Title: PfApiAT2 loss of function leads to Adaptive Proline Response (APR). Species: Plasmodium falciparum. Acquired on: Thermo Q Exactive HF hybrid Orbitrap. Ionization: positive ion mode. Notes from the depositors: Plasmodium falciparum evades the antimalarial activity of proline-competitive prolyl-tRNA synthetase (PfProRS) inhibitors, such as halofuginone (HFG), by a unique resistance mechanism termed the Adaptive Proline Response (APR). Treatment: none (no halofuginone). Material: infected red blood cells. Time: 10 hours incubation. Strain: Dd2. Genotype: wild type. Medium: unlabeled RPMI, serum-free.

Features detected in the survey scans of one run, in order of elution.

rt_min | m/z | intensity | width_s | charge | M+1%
2.07 | 107.070 | 3.8e5 | 4 | - | -
2.07 | 230.102 | 3.6e5 | 3 | - | -
2.07 | 360.060 | 2.7e5 | 2 | - | -
2.07 | 216.159 | 2.4e5 | 2 | - | -
2.07 | 245.174 | 2.2e5 | 2 | - | -
2.08 | 601.519 | 1.4e6 | 2 | 1 | 39
2.08 | 313.273 | 9.9e5 | 5 | 1 | 23
2.08 | 207.159 | 7.7e5 | 3 | - | -
2.08 | 625.518 | 4.3e5 | 2 | 1 | 50
2.08 | 395.366 | 3.9e5 | 2 | - | -
2.08 | 186.212 | 3.3e5 | 2 | - | -
2.08 | 229.143 | 3.0e5 | 4 | - | -
2.08 | 573.487 | 2.7e5 | 1 | - | -
2.08 | 597.487 | 2.2e5 | 2 | - | -
2.08 | 284.331 | 1.0e6 | 8 | 1 | 23
2.08 | 577.518 | 6.8e5 | 3 | 1 | 37
2.08 | 728.168 | 6.6e5 | 2 | 1 | 37
2.08 | 760.583 | 5.4e5 | 1 | - | -
2.08 | 636.555 | 4.1e5 | 23 | 1 | 50
2.08 | 370.354 | 3.8e5 | 2 | - | -
2.08 | 341.304 | 3.5e5 | 5 | - | -
2.08 | 520.509 | 3.4e5 | 2 | - | -
2.08 | 613.558 | 2.9e5 | 5 | - | -
2.08 | 73.065 | 2.3e5 | 4 | - | -
2.09 | 339.288 | 1.1e6 | 19 | - | -
2.09 | 550.628 | 3.3e5 | 6 | 1 | 49
2.09 | 639.574 | 3.3e5 | 6 | - | -
2.10 | 230.140 | 1.1e6 | 14 | - | -
2.10 | 118.065 | 9.3e5 | 17 | - | -
2.10 | 610.539 | 2.8e5 | 22 | - | -
2.11 | 83.060 | 3.1e5 | 9 | - | -
2.11 | 214.098 | 2.3e5 | 9 | - | -
2.12 | 74.096 | 8.7e5 | 4 | - | -
2.12 | 184.073 | 2.2e5 | 2 | - | -
2.12 | 146.081 | 3.1e5 | 50 | - | -
2.13 | 227.033 | 2.9e5 | 9 | - | -
2.13 | 214.100 | 2.8e5 | 14 | - | -
2.13 | 164.092 | 2.5e5 | 56 | - | -
2.14 | 147.076 | 2.8e5 | 7 | - | -
2.14 | 165.087 | 2.6e5 | 11 | - | -
2.14 | 214.079 | 2.9e5 | 22 | - | -
2.16 | 130.159 | 1.9e6 | 8 | - | -
2.16 | 80.948 | 4.4e5 | 9 | - | -
2.16 | 211.063 | 3.1e5 | 5 | - | -
2.16 | 187.218 | 2.5e5 | 7 | 1 | 18
2.17 | 444.056 | 2.2e5 | 10 | - | -
2.17 | 338.049 | 3.6e5 | 8 | - | -
2.17 | 122.081 | 2.3e5 | 9 | - | -
2.18 | 340.046 | 2.8e5 | 12 | - | -
2.19 | 446.053 | 2.7e5 | 6 | - | -
2.19 | 74.096 | 1.3e6 | 4 | - | -
2.19 | 166.097 | 2.7e5 | 19 | - | -
2.19 | 340.292 | 2.5e5 | 21 | - | -
2.21 | 612.555 | 6.9e5 | 23 | - | -
2.24 | 74.096 | 1.8e6 | 41 | - | -
2.24 | 102.128 | 3.2e5 | 14 | - | -
2.28 | 638.571 | 6.4e5 | 16 | - | -
2.28 | 660.555 | 3.4e5 | 23 | - | -
2.28 | 634.540 | 3.0e5 | 15 | - | -
2.34 | 272.222 | 4.0e5 | 10 | - | -
2.36 | 640.587 | 3.7e5 | 22 | - | -
2.36 | 487.297 | 1.3e6 | 6 | 1 | 34
2.36 | 532.355 | 9.1e5 | 5 | 1 | 35
2.38 | 336.326 | 2.1e5 | 8 | 1 | 35
2.41 | 306.242 | 3.3e5 | 4 | 1 | 27
2.41 | 244.081 | 3.5e5 | 6 | - | -
2.42 | 256.227 | 6.7e5 | 4 | - | -
2.42 | 444.331 | 3.6e5 | 3 | 1 | 29
2.42 | 254.211 | 2.4e5 | 3 | - | -
2.42 | 315.133 | 5.7e5 | 6 | 1 | 22
2.43 | 273.253 | 3.5e5 | 3 | 1 | 20
2.43 | 193.159 | 2.2e6 | 3 | 1 | 14
2.43 | 175.148 | 1.1e6 | 3 | 1 | 14
2.43 | 250.177 | 6.5e5 | 2 | - | -
2.43 | 109.101 | 3.6e5 | 16 | - | -
2.43 | 229.180 | 2.3e5 | 3 | - | -
2.43 | 391.149 | 2.1e5 | 5 | - | -
2.44 | 179.143 | 6.4e5 | 3 | 1 | 16
2.44 | 328.320 | 4.9e5 | 2 | 1 | 24
2.44 | 95.086 | 2.9e5 | 4 | - | -
2.44 | 215.164 | 2.3e5 | 3 | - | -
2.45 | 197.153 | 8.4e5 | 3 | 1 | 14
2.45 | 300.289 | 4.1e5 | 2 | 1 | 23
2.45 | 161.132 | 3.5e5 | 3 | - | -
2.46 | 438.378 | 3.3e5 | 5 | 1 | 34
2.46 | 207.159 | 9.0e5 | 5 | - | -
2.46 | 200.164 | 8.8e5 | 3 | 1 | 13
2.46 | 73.065 | 2.3e5 | 6 | - | -
2.46 | 452.394 | 2.2e5 | 3 | 1 | 28
2.47 | 301.118 | 2.2e6 | 10 | 1 | 18
2.47 | 333.144 | 8.4e5 | 10 | 1 | 24
2.47 | 212.164 | 5.2e5 | 5 | 1 | 17
2.47 | 424.363 | 3.0e5 | 7 | 1 | 29
2.50 | 186.149 | 2.8e5 | 7 | 1 | 15
2.50 | 242.211 | 3.8e5 | 10 | 1 | 18
2.50 | 212.092 | 3.7e5 | 12 | - | -
2.52 | 198.149 | 3.7e5 | 6 | - | -
2.52 | 102.091 | 3.7e5 | 10 | - | -
2.54 | 130.159 | 6.9e5 | 5 | - | -
2.56 | 397.382 | 7.0e5 | 9 | 1 | 31
